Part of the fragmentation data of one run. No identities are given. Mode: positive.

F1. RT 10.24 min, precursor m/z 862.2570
> 223.046   10.8
> 237.062   45.5
> 238.064   12.1
> 239.079   10.4
> 284.996   17.7
> 297.068   12.3
> 299.048   30.8
> 355.062   100.0
> 356.061   29.4
> 357.060   10.7
> 359.020   31.7
> 360.019   17.5
> 371.092   33.0
> 372.093   16.3
> 429.085   31.3
> 445.113   12.6
> 589.480   17.1
> 862.254   20.8

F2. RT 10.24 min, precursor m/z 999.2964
> 223.046   15.8
> 281.037   10.6
> 284.998   10.8
> 297.069   8.8
> 299.049   35.4
> 341.008   9.7
> 355.060   100.0
> 356.063   33.2
> 357.060   22.8
> 359.020   36.5
> 360.020   10.5
> 371.092   53.3
> 372.093   18.7
> 373.087   10.6
> 429.084   37.8
> 430.084   14.9
> 431.082   10.4
> 445.114   18.2

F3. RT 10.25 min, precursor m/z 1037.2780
> 149.019   18.6
> 167.033   15.6
> 221.067   24.6
> 225.025   29.1
> 239.079   52.2
> 281.038   26.0
> 284.995   12.0
> 299.049   74.3
> 300.050   18.5
> 301.048   12.0
> 355.060   100.0
> 356.061   37.4
> 357.060   18.6
> 359.019   37.8
> 415.031   20.2
> 429.081   29.6
> 430.085   12.7
> 503.103   13.4

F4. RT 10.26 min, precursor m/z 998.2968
> 223.046   15.0
> 281.037   9.6
> 284.996   10.8
> 299.050   34.5
> 300.051   9.6
> 341.008   11.9
> 355.061   100.0
> 356.061   35.3
> 357.058   19.3
> 359.019   36.7
> 360.020   10.0
> 371.092   51.0
> 372.094   17.1
> 373.088   9.1
> 429.083   35.0
> 430.084   15.6
> 431.082   9.9
> 445.114   19.2

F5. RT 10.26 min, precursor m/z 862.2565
> 223.042   19.9
> 237.062   56.0
> 238.065   17.1
> 281.037   16.7
> 284.995   14.0
> 299.049   27.5
> 355.061   100.0
> 356.065   34.0
> 357.058   15.7
> 359.018   28.0
> 371.093   34.2
> 372.092   20.0
> 373.076   14.5
> 429.086   19.0
> 445.114   14.5
> 589.482   17.8
> 858.614   15.9
> 862.249   27.6

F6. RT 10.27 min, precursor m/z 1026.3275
> 221.064   19.0
> 239.078   22.3
> 299.050   28.3
> 355.060   50.1
> 356.062   18.6
> 359.021   25.9
> 429.085   23.1
> 467.099   39.1
> 507.089   21.0
> 541.118   100.0
> 542.119   48.3
> 543.117   42.3
> 615.141   28.3
> 616.134   17.1
> 617.139   16.3
> 1022.222   17.7
> 1023.229   38.1
> 1024.220   17.7

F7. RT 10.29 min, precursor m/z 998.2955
> 223.046   14.9
> 281.038   10.5
> 284.997   11.6
> 299.049   28.0
> 341.008   9.4
> 355.061   100.0
> 356.061   32.5
> 357.059   18.8
> 359.020   30.2
> 360.019   9.9
> 371.093   44.8
> 372.093   16.1
> 373.087   9.6
> 429.083   34.9
> 430.084   15.3
> 431.082   7.8
> 445.114   17.8
> 446.116   8.0

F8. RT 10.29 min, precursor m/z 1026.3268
> 221.066   13.2
> 225.025   17.0
> 239.078   20.1
> 299.051   24.9
> 355.060   35.5
> 356.059   24.4
> 359.018   21.4
> 429.081   28.6
> 433.069   13.3
> 507.094   24.2
> 541.119   100.0
> 542.120   41.2
> 543.117   26.7
> 581.114   12.5
> 615.137   20.8
> 616.143   12.6
> 1023.221   17.1
> 1024.217   13.5

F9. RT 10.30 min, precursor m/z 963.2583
> 149.019   29.4
> 167.031   27.3
> 221.066   26.8
> 225.025   43.9
> 239.078   52.3
> 281.038   32.8
> 299.049   100.0
> 300.050   30.3
> 301.047   15.9
> 341.008   20.8
> 355.061   69.5
> 356.060   22.5
> 359.019   73.4
> 360.020   23.4
> 361.019   17.6
> 415.031   29.3
> 429.083   41.7
> 430.083   17.3

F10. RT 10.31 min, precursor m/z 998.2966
> 223.046   14.9
> 281.038   9.7
> 284.997   13.4
> 299.049   30.6
> 341.008   10.3
> 355.060   100.0
> 356.061   36.0
> 357.060   19.6
> 359.019   34.4
> 360.019   9.8
> 361.018   7.3
> 371.093   45.2
> 372.093   16.5
> 373.090   9.5
> 429.082   30.3
> 430.083   13.4
> 431.081   7.8
> 445.115   17.0

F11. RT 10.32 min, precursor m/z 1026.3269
> 221.067   18.0
> 239.078   44.3
> 299.050   33.4
> 355.059   45.3
> 356.056   17.3
> 359.017   31.7
> 429.085   30.9
> 433.074   17.5
> 467.095   28.1
> 507.092   34.9
> 541.117   100.0
> 542.116   50.2
> 543.118   39.9
> 581.104   20.0
> 615.137   24.7
> 1022.231   22.3
> 1023.221   57.2
> 1024.222   39.6

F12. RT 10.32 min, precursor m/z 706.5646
> 236.131   6.5
> 428.329   4.6
> 446.342   12.1
> 447.346   5.7
> 472.359   3.4
> 474.370   2.2
> 478.343   1.8
> 495.264   2.3
> 496.363   4.6
> 497.364   2.9
> 551.337   3.8
> 607.393   4.6
> 608.401   1.8
> 627.545   7.5
> 663.453   4.4
> 703.475   2.3
> 704.545   4.4
> 706.563   100.0

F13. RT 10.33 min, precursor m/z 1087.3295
> 223.045   9.8
> 237.062   50.0
> 238.063   11.8
> 239.077   11.6
> 284.996   15.0
> 299.049   31.7
> 341.007   11.5
> 355.060   100.0
> 356.062   34.8
> 357.060   18.1
> 359.021   31.1
> 371.093   45.2
> 372.096   11.3
> 373.083   12.2
> 429.084   40.7
> 430.084   15.7
> 431.081   10.3
> 445.115   15.7

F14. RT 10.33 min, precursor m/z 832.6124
> 184.052   100.0
> 185.055   5.7
> 299.051   2.2
> 355.060   6.6
> 520.362   9.9
> 521.367   3.1
> 548.389   3.0
> 549.397   2.5
> 563.458   3.3
> 583.247   2.5
> 725.513   6.9
> 726.518   22.5
> 727.520   7.9
> 728.519   2.4
> 828.893   2.6
> 829.229   2.3
> 830.581   10.6
> 832.614   87.4

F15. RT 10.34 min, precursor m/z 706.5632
> 236.133   6.6
> 237.137   2.4
> 428.326   1.9
> 446.341   17.3
> 447.346   4.3
> 468.325   2.3
> 470.343   2.7
> 474.373   3.4
> 495.262   3.9
> 496.359   7.7
> 551.323   3.4
> 607.394   3.5
> 627.544   8.3
> 628.553   3.6
> 663.453   3.0
> 703.471   1.8
> 704.546   3.4
> 706.563   100.0

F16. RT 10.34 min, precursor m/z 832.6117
> 86.063   2.2
> 124.972   2.9
> 184.052   100.0
> 185.055   7.2
> 355.060   4.0
> 502.347   2.3
> 520.360   6.7
> 548.383   2.1
> 563.464   3.1
> 725.515   7.2
> 726.517   21.2
> 727.522   7.5
> 728.532   2.1
> 789.477   2.7
> 828.894   3.9
> 829.578   3.2
> 830.585   12.2
> 832.612   91.1

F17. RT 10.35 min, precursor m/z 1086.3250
> 223.048   10.1
> 237.062   62.5
> 239.075   11.7
> 281.037   11.1
> 284.996   10.9
> 299.050   35.3
> 355.060   100.0
> 356.061   27.2
> 357.058   21.5
> 359.021   40.0
> 371.094   36.1
> 372.094   14.5
> 429.082   40.8
> 430.081   17.0
> 431.080   11.4
> 445.114   15.1
> 1083.195   17.6
> 1084.194   12.0

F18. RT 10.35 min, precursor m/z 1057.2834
> 223.045   15.7
> 281.036   9.8
> 284.996   10.7
> 299.049   29.3
> 341.007   11.9
> 355.060   100.0
> 356.061   32.8
> 357.060   18.3
> 359.018   28.4
> 371.092   58.2
> 372.092   22.9
> 373.089   15.4
> 429.082   36.3
> 430.084   15.3
> 431.082   8.7
> 445.113   22.0
> 446.114   9.6
> 447.113   8.5

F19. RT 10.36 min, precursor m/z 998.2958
> 223.046   12.9
> 281.039   9.4
> 284.997   9.1
> 299.049   29.1
> 300.049   8.4
> 355.060   100.0
> 356.062   30.9
> 357.056   16.0
> 359.017   38.5
> 360.020   12.0
> 361.021   7.6
> 371.094   43.8
> 372.092   15.9
> 373.088   7.9
> 429.081   29.5
> 430.085   15.0
> 431.080   9.4
> 445.113   14.7

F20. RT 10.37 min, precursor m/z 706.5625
> 144.075   2.0
> 236.133   8.9
> 428.331   3.7
> 446.342   14.7
> 447.347   4.9
> 472.358   3.3
> 474.378   2.0
> 478.348   2.7
> 495.263   2.4
> 496.363   8.8
> 497.367   2.8
> 551.328   3.2
> 607.390   2.6
> 627.546   8.2
> 628.550   4.3
> 663.450   4.7
> 704.549   2.8
> 706.563   100.0

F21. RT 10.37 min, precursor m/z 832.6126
> 144.076   2.5
> 184.052   87.5
> 185.055   7.1
> 236.131   2.5
> 355.058   4.0
> 502.354   3.2
> 520.358   7.2
> 521.366   3.5
> 548.391   2.5
> 549.394   2.3
> 563.470   4.3
> 583.255   2.5
> 725.512   10.2
> 726.515   22.1
> 727.519   9.0
> 829.568   3.2
> 830.592   9.5
> 832.614   100.0

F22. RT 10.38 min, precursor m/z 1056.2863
> 223.046   15.4
> 281.038   9.6
> 284.996   9.0
> 297.070   8.7
> 299.049   24.9
> 355.061   100.0
> 356.061   29.2
> 357.057   17.3
> 359.018   30.9
> 360.018   9.1
> 371.092   51.2
> 372.092   20.9
> 373.084   9.2
> 429.083   34.0
> 430.082   14.4
> 445.116   18.4
> 446.115   10.7
> 447.112   6.8

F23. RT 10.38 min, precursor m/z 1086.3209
> 149.021   12.8
> 237.063   54.2
> 238.065   12.8
> 239.076   13.3
> 281.033   12.2
> 299.045   29.1
> 355.061   100.0
> 356.060   28.6
> 357.059   19.6
> 359.018   41.5
> 371.093   41.1
> 372.093   12.5
> 373.082   16.0
> 429.082   42.9
> 430.085   23.5
> 445.115   20.6
> 1083.192   17.8
> 1084.202   16.9

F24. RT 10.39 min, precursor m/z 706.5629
> 162.088   2.3
> 236.132   6.5
> 237.134   2.1
> 428.332   2.3
> 446.344   13.5
> 447.351   3.3
> 472.358   4.1
> 474.371   2.1
> 495.257   2.7
> 496.359   6.8
> 551.327   3.0
> 607.389   2.9
> 627.543   11.7
> 628.548   4.3
> 663.450   2.0
> 703.471   2.1
> 704.548   3.1
> 706.563   100.0

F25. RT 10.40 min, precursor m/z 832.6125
> 184.052   93.5
> 185.055   7.0
> 236.135   3.3
> 355.057   3.2
> 520.362   10.6
> 521.370   2.5
> 530.378   2.1
> 548.383   2.7
> 563.463   3.3
> 583.251   2.9
> 725.515   7.8
> 726.517   25.2
> 727.525   6.9
> 728.527   3.2
> 770.503   2.5
> 829.578   2.5
> 830.583   10.2
> 832.612   100.0

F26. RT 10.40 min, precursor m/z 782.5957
> 184.052   8.9
> 236.133   4.7
> 498.386   3.2
> 500.393   5.7
> 501.398   4.3
> 514.363   3.4
> 522.379   3.5
> 675.498   4.2
> 676.501   15.0
> 677.501   5.6
> 762.628   6.8
> 763.641   4.0
> 778.628   6.9
> 779.627   29.1
> 780.581   9.6
> 780.631   15.5
> 780.770   3.3
> 782.597   100.0

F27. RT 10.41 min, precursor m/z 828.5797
> 184.052   100.0
> 185.056   3.1
> 421.265   2.3
> 520.359   5.5
> 725.513   80.4
> 726.516   47.4
> 727.519   9.9
> 769.509   6.0
> 770.507   4.2
> 825.488   2.8
> 825.621   6.3
> 826.624   3.9

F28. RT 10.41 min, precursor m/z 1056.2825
> 223.047   15.7
> 281.036   9.1
> 297.068   12.4
> 299.049   34.7
> 300.053   9.0
> 341.009   10.9
> 355.061   100.0
> 356.062   34.7
> 357.059   18.3
> 359.020   28.2
> 371.092   53.3
> 372.092   15.3
> 373.090   9.5
> 429.082   35.0
> 430.082   13.4
> 431.080   11.2
> 445.112   22.2
> 503.106   9.2

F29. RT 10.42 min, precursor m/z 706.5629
> 144.074   2.0
> 236.132   8.2
> 355.056   2.1
> 428.330   5.9
> 446.345   14.1
> 447.345   3.6
> 472.360   3.2
> 474.376   3.0
> 475.383   1.8
> 478.353   2.6
> 495.263   1.9
> 496.359   8.4
> 551.324   3.6
> 627.544   14.6
> 628.544   6.9
> 663.450   1.8
> 704.544   3.5
> 706.563   100.0

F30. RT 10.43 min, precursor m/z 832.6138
> 184.052   89.9
> 185.056   5.2
> 236.130   2.2
> 502.344   1.9
> 520.363   7.7
> 522.381   3.1
> 548.392   2.5
> 563.465   2.0
> 583.251   1.9
> 725.517   7.0
> 726.517   21.3
> 727.523   10.2
> 770.502   2.1
> 829.590   3.3
> 830.582   10.1
> 832.612   100.0

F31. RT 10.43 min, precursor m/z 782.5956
> 184.051   6.2
> 236.132   5.8
> 496.358   4.4
> 500.392   3.9
> 501.386   2.5
> 514.373   3.0
> 515.369   4.6
> 522.380   2.7
> 523.367   2.7
> 676.499   8.3
> 677.503   3.4
> 717.487   3.1
> 762.629   4.7
> 763.637   3.7
> 778.622   7.0
> 779.624   29.6
> 780.619   9.2
> 782.599   100.0

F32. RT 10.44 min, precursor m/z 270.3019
> 102.097   3.9
> 186.201   34.7
> 226.234   17.0
> 268.247   6.0
> 270.301   100.0

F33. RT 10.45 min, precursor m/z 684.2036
> 149.020   19.1
> 167.032   18.2
> 221.065   23.6
> 225.025   34.3
> 239.079   36.0
> 284.995   20.7
> 299.049   25.4
> 341.006   25.7
> 355.060   60.9
> 356.063   19.2
> 359.018   100.0
> 360.021   32.6
> 361.018   17.7
> 429.083   79.8
> 430.083   22.6
> 431.081   14.8
> 680.546   25.3
> 681.553   35.2

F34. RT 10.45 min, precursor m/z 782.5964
> 184.052   5.9
> 236.131   6.4
> 498.371   3.4
> 500.403   5.2
> 501.395   3.1
> 514.371   3.0
> 522.374   3.4
> 523.379   2.8
> 676.502   11.4
> 677.506   3.3
> 762.624   5.6
> 763.633   4.1
> 778.624   6.5
> 779.624   31.3
> 780.575   5.3
> 780.624   9.7
> 780.765   4.6
> 782.597   100.0

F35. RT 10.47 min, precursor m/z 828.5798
> 124.971   3.7
> 184.052   100.0
> 185.053   6.9
> 520.361   7.1
> 522.383   2.1
> 548.396   2.5
> 643.485   2.1
> 725.512   76.9
> 726.519   45.8
> 727.524   8.2
> 767.465   2.6
> 769.507   9.4
> 770.511   8.4
> 825.474   5.8
> 825.603   4.3
> 826.492   2.5
> 826.622   2.4
> 828.579   9.1

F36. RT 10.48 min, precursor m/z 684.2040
> 149.020   16.7
> 167.032   14.6
> 221.066   22.3
> 225.025   31.4
> 239.078   45.7
> 284.995   20.1
> 299.050   24.4
> 341.008   35.7
> 342.009   12.4
> 355.060   59.4
> 356.061   21.9
> 357.060   12.9
> 359.019   100.0
> 360.020   32.8
> 361.018   19.5
> 429.083   71.0
> 430.083   29.0
> 431.081   15.1

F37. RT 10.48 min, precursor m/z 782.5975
> 184.052   9.0
> 236.133   4.6
> 237.134   2.4
> 496.358   4.5
> 498.373   2.7
> 500.397   4.1
> 522.373   3.5
> 675.496   2.9
> 676.495   9.2
> 677.509   4.8
> 717.490   5.7
> 762.626   5.0
> 763.628   3.9
> 778.618   3.9
> 779.625   23.8
> 780.577   5.9
> 780.625   10.4
> 782.596   100.0

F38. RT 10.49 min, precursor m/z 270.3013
> 158.163   3.6
> 186.202   44.7
> 187.202   8.8
> 226.236   13.2
> 227.236   6.2
> 268.252   4.6
> 270.301   100.0

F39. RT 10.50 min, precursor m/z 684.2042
> 73.011   12.6
> 149.020   23.4
> 167.032   19.1
> 221.066   21.3
> 225.025   34.7
> 239.078   48.6
> 284.996   24.7
> 299.049   29.1
> 341.008   35.4
> 355.060   65.1
> 356.062   19.2
> 357.058   12.1
> 359.019   100.0
> 360.020   33.4
> 361.017   17.8
> 429.082   58.0
> 430.083   26.6
> 431.080   15.6

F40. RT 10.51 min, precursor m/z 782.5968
> 184.054   7.0
> 236.135   4.6
> 500.391   3.9
> 501.397   4.1
> 514.377   2.9
> 515.374   5.1
> 522.375   2.5
> 675.498   3.8
> 676.504   11.0
> 677.501   3.2
> 717.482   7.0
> 718.489   3.0
> 762.629   9.5
> 778.617   6.2
> 779.511   3.6
> 779.622   22.3
> 780.629   11.5
> 782.597   100.0

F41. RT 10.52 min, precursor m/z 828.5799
> 146.955   3.8
> 184.052   100.0
> 185.055   5.1
> 423.285   2.6
> 520.365   6.2
> 725.514   87.1
> 726.516   47.7
> 727.521   14.6
> 728.517   4.7
> 765.582   2.9
> 769.505   8.5
> 770.514   4.8
> 771.514   3.3
> 825.483   4.1
> 825.610   3.8
> 826.484   3.5
> 826.632   3.5
> 828.572   4.3

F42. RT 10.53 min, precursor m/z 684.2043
> 149.020   17.3
> 167.033   18.7
> 221.067   21.1
> 225.025   35.4
> 239.078   45.3
> 284.996   21.0
> 299.049   26.5
> 341.008   38.0
> 342.009   12.3
> 355.060   64.4
> 356.061   20.6
> 357.058   12.5
> 359.019   100.0
> 360.020   31.5
> 361.018   18.6
> 429.082   63.8
> 430.083   25.2
> 431.082   15.5

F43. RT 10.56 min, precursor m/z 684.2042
> 149.020   20.1
> 167.033   19.0
> 221.066   22.3
> 225.025   32.4
> 239.078   41.5
> 284.997   20.3
> 299.049   25.1
> 341.007   37.9
> 342.008   10.1
> 355.061   58.3
> 356.061   19.6
> 357.059   11.8
> 359.019   100.0
> 360.019   32.0
> 361.018   18.0
> 429.082   58.2
> 430.083   22.5
> 431.082   15.0

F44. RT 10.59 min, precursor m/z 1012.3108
> 223.045   11.8
> 237.062   60.9
> 239.076   11.5
> 281.039   12.2
> 284.997   15.8
> 299.049   39.8
> 300.050   10.9
> 341.008   10.6
> 355.061   100.0
> 356.060   40.6
> 357.057   18.1
> 359.020   33.3
> 360.019   11.7
> 371.093   45.5
> 372.093   12.0
> 429.082   43.3
> 430.083   21.9
> 445.118   15.4

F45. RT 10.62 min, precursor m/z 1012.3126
> 223.047   17.4
> 237.062   76.8
> 238.061   19.2
> 297.070   13.6
> 299.051   42.1
> 300.051   14.6
> 355.061   100.0
> 356.061   28.4
> 357.058   19.6
> 359.020   40.1
> 360.018   12.8
> 371.094   47.6
> 372.094   16.7
> 373.095   12.4
> 429.083   41.6
> 430.082   18.6
> 445.117   15.8
> 503.105   12.4

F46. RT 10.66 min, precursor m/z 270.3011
> 102.096   3.7
> 156.148   3.3
> 186.201   41.3
> 187.200   3.1
> 226.236   29.1
> 227.235   3.1
> 257.011   3.5
> 268.253   6.1
> 270.302   100.0

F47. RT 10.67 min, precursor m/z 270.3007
> 184.181   7.6
> 186.200   47.7
> 187.204   4.5
> 226.237   15.7
> 254.231   4.4
> 268.250   4.6
> 270.301   100.0

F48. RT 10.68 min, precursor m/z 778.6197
> 146.958   10.2
> 184.051   13.8
> 236.134   11.7
> 357.055   5.7
> 482.381   7.6
> 496.356   6.3
> 500.390   20.4
> 514.369   14.6
> 515.368   8.8
> 593.452   9.4
> 675.493   48.3
> 676.501   14.5
> 677.490   6.3
> 717.457   5.7
> 762.635   11.4
> 776.516   8.3
> 776.598   11.6
> 778.624   100.0

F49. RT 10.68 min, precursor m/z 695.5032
> 115.054   4.4
> 236.130   2.6
> 458.365   2.7
> 483.192   4.2
> 559.519   3.1
> 612.550   2.7
> 613.506   2.4
> 615.544   100.0
> 616.548   46.0
> 617.549   10.2
> 651.424   2.9
> 680.619   19.1
> 681.630   9.3
> 682.630   3.2
> 692.140   4.4
> 692.557   3.2
> 693.145   3.9
> 693.466   3.3

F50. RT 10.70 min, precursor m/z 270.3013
> 102.097   3.7
> 184.184   5.6
> 186.200   23.8
> 187.201   4.0
> 226.235   20.3
> 227.239   3.9
> 270.301   100.0

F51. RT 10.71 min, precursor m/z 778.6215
> 146.957   10.2
> 184.052   16.8
> 236.133   14.4
> 237.065   8.0
> 238.062   8.8
> 299.055   7.7
> 500.399   15.0
> 514.374   19.3
> 593.455   15.3
> 594.462   7.9
> 675.497   54.9
> 676.504   24.8
> 762.626   8.3
> 763.636   7.2
> 775.585   10.4
> 776.528   11.9
> 776.604   11.6
> 778.621   100.0

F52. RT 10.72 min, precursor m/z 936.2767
> 223.045   16.5
> 237.061   51.2
> 281.038   10.3
> 284.997   11.7
> 297.070   8.3
> 299.049   28.0
> 300.049   9.3
> 355.060   100.0
> 356.062   31.9
> 357.060   15.0
> 359.020   26.4
> 360.020   9.7
> 371.093   40.9
> 372.095   16.5
> 373.086   8.9
> 429.084   34.2
> 430.082   12.8
> 445.113   20.3

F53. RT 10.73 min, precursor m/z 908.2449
> 223.046   23.6
> 281.035   10.0
> 284.995   15.3
> 297.071   14.6
> 299.049   35.6
> 300.051   8.6
> 355.061   100.0
> 356.061   35.4
> 357.059   22.2
> 359.020   31.9
> 360.019   9.0
> 371.093   52.1
> 372.095   16.4
> 373.090   12.2
> 429.082   28.2
> 430.085   10.8
> 445.115   14.3
> 839.499   11.0

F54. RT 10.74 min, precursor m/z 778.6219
> 104.075   6.6
> 184.052   12.4
> 236.133   6.7
> 355.058   7.7
> 359.021   6.4
> 500.394   18.1
> 514.371   12.0
> 593.461   9.3
> 675.496   77.9
> 676.504   30.2
> 677.503   6.6
> 717.447   8.1
> 719.469   6.3
> 762.636   7.6
> 775.598   12.4
> 776.520   7.6
> 776.606   10.9
> 778.622   100.0

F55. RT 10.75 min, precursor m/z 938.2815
> 223.046   14.4
> 237.062   48.2
> 238.063   10.2
> 239.078   9.9
> 284.997   10.5
> 299.050   32.4
> 341.008   10.1
> 355.060   100.0
> 356.061   28.9
> 357.059   17.2
> 359.019   34.0
> 360.019   12.5
> 371.092   36.8
> 372.094   13.0
> 429.083   35.7
> 430.082   15.7
> 431.082   10.6
> 445.115   14.1

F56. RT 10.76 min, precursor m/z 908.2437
> 223.046   26.3
> 281.038   8.2
> 284.996   11.8
> 297.070   12.9
> 299.050   35.6
> 300.050   8.8
> 341.007   10.0
> 355.060   100.0
> 356.061   33.7
> 357.060   20.6
> 359.020   24.3
> 371.093   44.8
> 372.093   13.6
> 373.085   13.0
> 429.083   27.0
> 430.083   12.0
> 445.114   16.3
> 839.498   8.5

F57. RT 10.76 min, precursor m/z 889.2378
> 167.032   25.4
> 221.065   23.9
> 225.025   36.8
> 239.079   54.4
> 281.038   19.1
> 284.998   17.4
> 299.049   51.8
> 341.009   28.2
> 355.060   100.0
> 356.061   24.2
> 357.060   19.3
> 359.019   73.4
> 360.020   28.0
> 361.015   16.6
> 415.031   17.3
> 429.082   52.3
> 430.080   21.0
> 431.083   14.7

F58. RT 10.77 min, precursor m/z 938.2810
> 223.046   10.6
> 237.062   60.7
> 238.064   14.1
> 281.038   10.1
> 284.997   13.0
> 299.049   33.5
> 341.008   10.9
> 355.061   100.0
> 356.061   34.5
> 357.058   18.9
> 359.019   34.5
> 360.021   10.7
> 371.093   39.1
> 372.095   13.5
> 373.088   10.8
> 429.082   43.1
> 430.083   16.2
> 445.114   16.1

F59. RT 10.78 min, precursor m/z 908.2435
> 223.046   21.3
> 281.038   10.8
> 284.997   12.1
> 297.069   12.8
> 299.050   39.1
> 300.050   9.3
> 341.008   8.9
> 355.061   100.0
> 356.061   32.5
> 357.060   19.8
> 359.019   27.4
> 360.019   8.2
> 371.093   48.7
> 372.093   15.9
> 373.088   10.4
> 429.082   30.2
> 430.083   10.9
> 445.115   14.7

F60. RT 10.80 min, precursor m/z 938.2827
> 223.046   12.4
> 237.063   56.0
> 238.064   11.7
> 281.037   9.9
> 284.997   14.6
> 299.049   28.3
> 341.008   10.2
> 355.061   100.0
> 356.062   32.7
> 357.059   18.0
> 359.020   34.0
> 360.019   11.2
> 371.092   38.6
> 372.093   12.6
> 429.083   36.2
> 430.084   15.5
> 431.081   9.5
> 445.115   12.6

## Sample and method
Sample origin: Rivulariaceae (cyanobacteria)
Mass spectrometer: maXis
Method: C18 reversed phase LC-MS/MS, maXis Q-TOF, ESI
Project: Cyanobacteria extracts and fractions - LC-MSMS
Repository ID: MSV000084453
